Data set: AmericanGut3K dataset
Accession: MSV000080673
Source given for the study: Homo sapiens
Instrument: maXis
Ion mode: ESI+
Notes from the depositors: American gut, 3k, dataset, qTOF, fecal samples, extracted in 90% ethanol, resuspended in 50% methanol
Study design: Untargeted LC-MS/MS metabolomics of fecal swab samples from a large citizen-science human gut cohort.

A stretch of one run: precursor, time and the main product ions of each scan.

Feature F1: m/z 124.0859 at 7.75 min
mass abundance
83.0595 4
107.0609 2
124.0868 100

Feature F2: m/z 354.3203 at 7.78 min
mass abundance
75.0255 10
93.0354 16
99.0604 13
113.0802 15
117.0615 7
131.0715 8
131.0886 9
172.1141 10
179.1812 6
217.1249 7
313.2895 6
314.2919 12
331.3004 100
332.3011 12
333.3088 5
349.3097 18

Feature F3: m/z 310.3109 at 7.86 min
mass abundance
85.0599 6
86.0624 6
114.0879 5
117.0714 7
126.1418 10
133.0829 9
138.1205 6
209.2296 8
221.8852 8
237.2229 5
275.2759 7
310.3139 100

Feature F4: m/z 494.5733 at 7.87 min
mass abundance
98.9727 100
175.1345 49
197.9903 97
267.1582 81
268.1804 59
297.1455 46
349.2013 46
435.2785 65
435.3515 92

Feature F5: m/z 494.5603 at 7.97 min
mass abundance
89.0561 8
141.1269 7
206.8841 5
247.1194 8
270.0279 7
283.1671 5
355.2550 6
436.3545 7
469.8354 8
494.5638 100

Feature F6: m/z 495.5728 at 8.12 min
mass abundance
87.0421 18
98.9844 11
184.8694 12
211.0441 15
212.1159 12
212.1646 12
215.0175 18
255.2299 12
267.1666 11
349.2084 15
373.3047 10
435.3773 52
457.8205 10
475.4072 11
477.1895 10
493.1926 18
493.5400 18
495.5716 100

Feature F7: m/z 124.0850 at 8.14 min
mass abundance
83.0584 2
84.0424 2
102.9489 1
124.0863 100

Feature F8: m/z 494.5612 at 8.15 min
mass abundance
87.0438 10
98.9819 14
119.0804 7
186.9121 6
199.1458 6
242.2810 5
288.0776 7
294.9746 7
374.8212 10
457.3401 6
459.8089 6
475.4110 6
494.5663 100

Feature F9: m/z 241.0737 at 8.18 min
mass abundance
85.1007 100
158.0961 64
184.0949 36
185.0882 47
225.0290 60

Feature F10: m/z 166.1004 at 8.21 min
mass abundance
124.0670 8
124.0872 40
125.0732 6
125.0910 6
148.0889 5
149.0856 5
155.9769 7
166.0972 100

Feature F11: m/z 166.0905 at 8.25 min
mass abundance
84.0422 21
84.0759 11
119.0846 7
123.0887 10
124.0875 100
125.0680 10
142.9607 6

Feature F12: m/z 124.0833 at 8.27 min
mass abundance
83.0587 1
107.0630 1
124.0864 100

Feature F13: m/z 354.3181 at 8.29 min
mass abundance
75.0225 8
77.0047 14
98.1040 8
113.0779 32
132.0923 14
147.0863 25
192.8999 7
219.1752 8
310.2937 11
313.2904 22
314.3033 11
330.8734 8
331.3027 100
332.3034 24
333.2955 11
338.3340 9
349.3120 9
354.3220 63

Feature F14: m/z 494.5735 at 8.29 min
mass abundance
98.9833 11
105.0307 4
271.3199 4
421.8346 4
492.4583 5
494.5669 100

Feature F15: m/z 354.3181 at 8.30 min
mass abundance
75.0250 12
77.0035 5
93.0361 6
95.0170 7
97.1038 7
107.0666 6
113.0772 12
131.0874 8
147.0765 11
269.0387 6
295.2818 9
313.2888 29
331.3009 100
332.3080 27
333.3048 11
338.3456 6
349.3119 7
354.3163 44

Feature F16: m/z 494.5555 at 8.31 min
mass abundance
85.1012 37
98.9833 100
184.8927 34
213.0954 37
233.0034 39
391.1774 31
425.5023 26
438.4353 31
439.8516 32
456.0214 40
457.3349 31
489.2406 31
489.4400 40
491.4456 29

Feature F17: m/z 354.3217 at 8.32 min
mass abundance
77.0020 11
95.0208 8
103.0566 6
113.0768 6
116.0572 6
117.0689 10
131.0902 19
145.1035 7
189.1719 8
239.1313 6
268.9858 7
270.2283 7
313.2876 38
314.2996 10
331.3026 100
332.3045 23
349.3118 9
354.3192 59

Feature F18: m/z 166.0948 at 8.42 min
mass abundance
84.0432 4
85.0414 5
123.0768 5
124.0873 57
125.0691 15
166.0967 100

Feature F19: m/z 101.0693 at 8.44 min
mass abundance
100.0738 19
101.0705 100

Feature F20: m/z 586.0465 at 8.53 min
mass abundance
190.9135 8
191.9527 9
201.9635 5
225.0367 5
225.9283 6
249.0418 7
274.9274 11
280.0066 9
287.9420 7
364.7579 6
455.9850 12
477.9917 5
479.0057 10
518.6641 8
558.0156 17
582.3773 8
582.8835 11
586.0463 100

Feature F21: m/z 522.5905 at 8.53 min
mass abundance
165.1620 5
180.0871 6
190.9044 6
270.3203 9
287.1493 8
290.7802 5
299.0613 5
380.2493 7
407.3660 8
478.4854 6
481.2607 7
489.0623 6
490.4435 5
496.3277 7
505.1053 5
520.4817 5
520.5875 7
522.5962 100

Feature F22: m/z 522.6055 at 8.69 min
mass abundance
84.0457 6
117.0847 3
151.1494 6
169.0498 4
180.1739 4
190.9008 5
227.0277 4
229.0100 3
284.8073 3
381.3210 4
386.2123 3
454.2590 4
459.8013 3
495.8415 8
506.4901 4
508.3856 3
509.4124 3
522.5988 100

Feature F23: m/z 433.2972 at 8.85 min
mass abundance
98.9837 100
116.9939 11
179.0030 4
197.0123 7
198.9947 2
213.0105 8
214.9896 3
229.0040 8
229.9962 3
267.1686 4
281.1075 2
417.1847 2
433.3005 15

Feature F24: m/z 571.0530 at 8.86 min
mass abundance
87.0434 10
117.0896 13
200.1201 7
208.9602 7
229.1467 8
233.1739 6
248.1666 9
284.2599 6
284.2849 6
291.9334 7
351.9596 6
490.0075 9
538.0074 6
553.9188 6
568.5706 20
569.3640 7
569.4316 6
571.0505 100

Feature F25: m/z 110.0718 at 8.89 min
mass abundance
109.0352 5
109.0755 48
110.0710 100

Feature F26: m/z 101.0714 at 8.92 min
mass abundance
100.0759 24
100.1116 5
101.0708 100

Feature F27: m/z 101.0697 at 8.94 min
mass abundance
100.0750 24
101.0704 100
101.1063 6
101.1383 11

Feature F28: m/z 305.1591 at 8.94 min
mass abundance
86.0589 11
91.0553 9
158.9721 8
205.1222 8
245.1750 6
303.1232 7
305.1590 100

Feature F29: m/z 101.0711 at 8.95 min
mass abundance
82.0612 10
101.0695 100

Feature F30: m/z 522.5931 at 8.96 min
mass abundance
117.0513 5
118.0885 6
124.0909 7
162.0682 3
190.9031 13
209.9092 3
214.0653 3
215.1622 5
266.2789 5
267.2649 3
271.1287 3
290.8239 6
311.2930 4
318.8592 3
387.2514 4
485.3595 3
507.3878 4
522.6002 100

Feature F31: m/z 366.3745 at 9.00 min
mass abundance
97.1012 25
98.1026 20
114.0873 22
117.0807 33
125.1337 25
167.1416 22
183.1792 35
198.1918 38
208.0772 23
212.0679 26
284.3021 26
286.0917 27
290.8564 35
306.2776 33
324.8119 25
349.3093 21
349.3403 100
364.1351 23

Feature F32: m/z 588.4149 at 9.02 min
mass abundance
117.0849 32
148.0486 28
175.1311 36
186.1311 59
186.9652 33
196.1376 25
225.9301 46
247.8306 43
331.2163 37
393.9849 27
476.0004 50
541.8751 25
545.3961 25
558.0110 79
559.0174 43
565.4070 25
585.4265 27
586.0459 100

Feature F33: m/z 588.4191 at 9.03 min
mass abundance
124.0890 20
175.1326 30
244.1653 23
247.8307 27
264.1568 18
310.3121 31
313.2053 27
336.9539 18
338.3378 23
371.9631 18
380.2404 18
531.2509 22
558.0151 81
558.9990 19
565.8796 21
568.2235 26
586.0477 100
586.6158 18

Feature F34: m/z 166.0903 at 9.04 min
mass abundance
84.0406 9
108.0802 3
120.0690 3
124.0859 100
125.0654 4
125.0881 5
139.1179 4
147.0902 4
148.0866 6
150.0701 4

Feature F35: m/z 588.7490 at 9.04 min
mass abundance
81.0302 25
117.0909 21
157.1255 32
175.1388 20
233.1744 20
267.9349 20
302.2148 27
310.3153 41
350.2175 20
354.9580 28
389.2573 20
455.9766 28
496.3423 20
558.0267 40
559.0237 20
563.3845 22
586.0486 100
587.0805 21

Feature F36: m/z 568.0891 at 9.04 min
mass abundance
117.0908 48
130.0968 11
137.1113 16
157.1279 12
175.1360 41
233.1781 24
282.2787 100
283.2835 40
299.3068 15
309.3304 15
310.3102 71
311.3107 25
327.3465 11
378.7874 14
537.4883 13
565.3303 15
565.5623 36
566.5618 26

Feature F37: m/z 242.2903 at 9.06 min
mass abundance
85.0990 86
142.9413 69
165.7975 64
182.1910 47
198.2303 100
201.1232 58

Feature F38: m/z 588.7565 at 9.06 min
mass abundance
117.0915 100
118.0704 28
119.0498 34
156.0996 28
186.1234 55
190.1208 31
244.1654 44
273.1733 41
285.7943 27
286.1841 33
409.2803 38
475.9917 34
487.3191 32
494.0057 30
528.9956 32
557.9981 59
559.0215 37
586.0461 56

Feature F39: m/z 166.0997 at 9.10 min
mass abundance
83.0621 11
84.0442 9
110.0815 3
123.8708 4
124.0873 100
125.0734 6
130.0665 4
148.0860 3
149.0486 3
150.0713 4
151.0073 3
166.0974 96

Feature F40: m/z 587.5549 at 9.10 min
mass abundance
87.0415 10
146.1121 9
166.0993 7
190.9088 8
245.9415 12
248.9027 10
255.1420 8
257.1423 8
267.1737 10
283.8109 9
331.2020 9
363.0576 9
439.7878 11
558.0204 24
574.8792 8
585.9019 9
586.0478 29
587.5506 100

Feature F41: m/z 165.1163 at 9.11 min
mass abundance
83.0593 28
84.0434 20
124.0851 100
124.1178 7
125.0740 7
125.0939 16
136.0124 9
137.1044 8
148.0829 11
150.0721 11
165.1136 30

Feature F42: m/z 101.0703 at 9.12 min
mass abundance
100.0743 17
100.1111 4
101.0704 100

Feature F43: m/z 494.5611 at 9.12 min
mass abundance
87.0438 2
98.9848 13
162.8989 3
163.9054 3
171.0674 3
203.1179 2
214.2526 2
242.2861 3
280.8017 2
282.7931 3
293.2402 4
328.8967 3
359.8080 2
375.2086 2
397.3800 2
415.2284 3
492.5431 3
494.5653 100

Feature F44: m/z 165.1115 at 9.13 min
mass abundance
84.0428 9
123.0927 5
124.0865 100
125.0714 18
147.0890 5
148.0818 12

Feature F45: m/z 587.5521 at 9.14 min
mass abundance
101.0988 3
117.0895 13
133.0841 5
166.1320 3
175.1345 13
176.1362 4
186.1300 3
193.0632 3
204.1556 7
233.1719 8
247.8307 4
286.9594 4
419.1310 3
523.6062 3
532.5392 3
558.0227 11
565.4138 5
587.5495 100

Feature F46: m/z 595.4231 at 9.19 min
mass abundance
81.0310 27
85.0933 10
87.0459 10
117.0910 100
175.1315 52
176.1378 23
186.1246 27
204.1555 21
215.1438 13
244.1693 14
274.1834 11
291.2235 15
310.3126 35
311.3134 22
318.2400 13
327.3339 12
331.2239 10
593.5942 17

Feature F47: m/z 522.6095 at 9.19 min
mass abundance
81.0694 21
117.0943 20
177.1083 18
188.9087 17
190.9014 100
191.9019 21
208.9106 24
214.1369 24
251.1459 17
293.1884 18
307.3845 14
309.1887 19
340.7686 24
352.1840 17
453.3304 18
457.0315 18
512.8469 16
520.5679 15

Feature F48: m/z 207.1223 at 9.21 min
mass abundance
83.0583 8
124.0873 36
137.1052 5
146.0688 7
148.0876 9
149.0909 15
150.0642 16
151.0896 9
165.1133 100
166.1011 14
168.0789 7
190.0821 6

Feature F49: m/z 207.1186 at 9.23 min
mass abundance
83.0597 19
105.0686 11
124.0869 58
135.0882 12
139.0936 11
148.0827 13
150.0685 43
162.1073 14
165.0910 14
165.1139 100
166.0943 40
166.1158 24

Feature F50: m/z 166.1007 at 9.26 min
mass abundance
84.0468 3
98.0620 2
106.1124 3
107.0624 6
108.0436 2
117.1341 2
123.0696 3
124.0858 80
125.0794 5
126.0924 7
148.0887 6
148.1146 4
166.0969 100

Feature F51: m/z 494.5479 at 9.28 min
mass abundance
87.0408 21
98.9835 100
101.0625 28
119.0828 23
158.9637 26
190.0195 36
198.1221 19
226.9659 21
251.0651 16
270.3159 19
283.1701 16
324.9049 16
405.1682 17
426.9047 20
435.2835 33
441.7998 38
454.3469 19
457.3245 32

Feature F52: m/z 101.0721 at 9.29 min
mass abundance
80.0487 4
84.0437 3
101.0705 100

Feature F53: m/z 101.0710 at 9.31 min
mass abundance
100.0754 20
101.0712 100

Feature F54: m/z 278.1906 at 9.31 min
mass abundance
87.0565 8
91.0509 13
97.1002 7
115.0521 12
117.0690 7
149.0232 5
155.0863 9
176.0829 6
179.0857 7
191.0840 6
203.0831 5
204.0487 5
215.0888 7
217.1067 6
233.1289 7
234.1353 10
262.1581 7
278.1928 100

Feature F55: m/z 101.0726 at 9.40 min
mass abundance
100.0744 13
101.0076 2
101.0700 100
101.1057 3

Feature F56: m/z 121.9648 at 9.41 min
mass abundance
81.0682 11
121.9651 100

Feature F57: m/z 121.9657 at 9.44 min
mass abundance
108.0695 9
121.9676 100

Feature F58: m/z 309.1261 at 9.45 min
mass abundance
81.0718 7
82.9446 7
108.0424 8
138.0244 9
140.0589 9
149.1257 6
161.1308 11
173.0328 5
218.0223 6
229.0981 8
234.9870 11
249.1835 9
266.1404 8
307.1557 6
309.1285 100

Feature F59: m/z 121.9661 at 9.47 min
mass abundance
95.0851 13
121.9645 100

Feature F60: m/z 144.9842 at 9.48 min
mass abundance
85.0384 3
103.0504 3
104.0444 5
121.9658 100
131.9611 12
144.9820 31

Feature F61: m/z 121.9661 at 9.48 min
mass abundance
108.0317 5
121.9654 100

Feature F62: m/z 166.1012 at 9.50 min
mass abundance
83.0598 8
84.0451 2
86.0488 2
124.0497 3
124.0865 99
125.0845 6
148.0870 5
149.0915 5
166.0977 100

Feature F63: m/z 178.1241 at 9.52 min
mass abundance
91.0533 7
119.0478 42
122.0576 9
136.0753 10
178.1224 100

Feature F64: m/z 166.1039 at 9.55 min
mass abundance
83.0605 16
84.0420 19
85.0482 6
124.0866 100
125.0820 34
138.0857 6
147.0946 7
148.0866 21
149.0707 7
150.0613 4

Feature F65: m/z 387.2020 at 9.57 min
mass abundance
80.9469 8
89.0600 7
109.0581 5
182.8929 5
184.8855 6
202.0968 10
216.9204 6
220.8648 7
220.9494 5
265.0975 6
283.1593 9
314.9703 6
321.1412 6
341.2002 8
368.1517 6
384.9997 6
385.2566 45
387.1966 100

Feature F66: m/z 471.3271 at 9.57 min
mass abundance
90.9761 8
102.0736 8
180.9030 8
226.9180 7
233.1711 6
306.1414 6
332.9798 5
345.1921 12
347.9691 8
351.1703 7
427.2977 9
429.0003 6
468.4164 5
469.0092 5
469.2032 6
469.3170 6
469.3965 5
471.3330 100

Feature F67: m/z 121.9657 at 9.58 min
mass abundance
121.0747 4
121.0933 3
121.9653 100
122.0706 14
122.0955 14

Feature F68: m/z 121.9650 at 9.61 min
mass abundance
121.9655 100
122.0739 11
122.0940 10

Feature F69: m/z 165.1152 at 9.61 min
mass abundance
83.0611 14
122.0712 6
122.0841 6
123.0894 7
124.0858 100
125.0704 12
137.1017 6
147.0903 9
148.0868 12
165.1116 98

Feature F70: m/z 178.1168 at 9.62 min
mass abundance
91.0520 16
109.9733 13
119.0470 100
136.1100 10

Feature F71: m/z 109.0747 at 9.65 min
mass abundance
107.9628 8
108.0830 13
109.0761 100

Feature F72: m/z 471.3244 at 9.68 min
mass abundance
80.9464 8
132.9897 8
135.0825 7
162.9067 7
170.0303 6
191.0144 15
226.0795 7
234.0210 7
256.8940 7
304.9740 10
383.8029 9
405.0137 7
410.2532 7
427.0955 9
430.2314 6
468.2703 8
469.2003 9
471.3294 100

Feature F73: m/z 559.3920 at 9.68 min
mass abundance
87.0455 30
90.9740 13
147.0128 15
157.1243 14
190.9010 17
215.0676 15
223.9873 14
224.0590 17
263.0339 14
289.9676 19
343.7772 18
371.2217 15
399.1318 15
413.9814 17
556.3654 14
557.4331 17
557.4692 20
559.3986 100

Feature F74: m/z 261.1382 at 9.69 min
mass abundance
90.9762 65
101.0711 88
180.8745 86
202.1120 74
211.9950 100
216.1015 77
221.0773 47
229.1403 42
233.0826 44
259.1199 86
259.1533 49
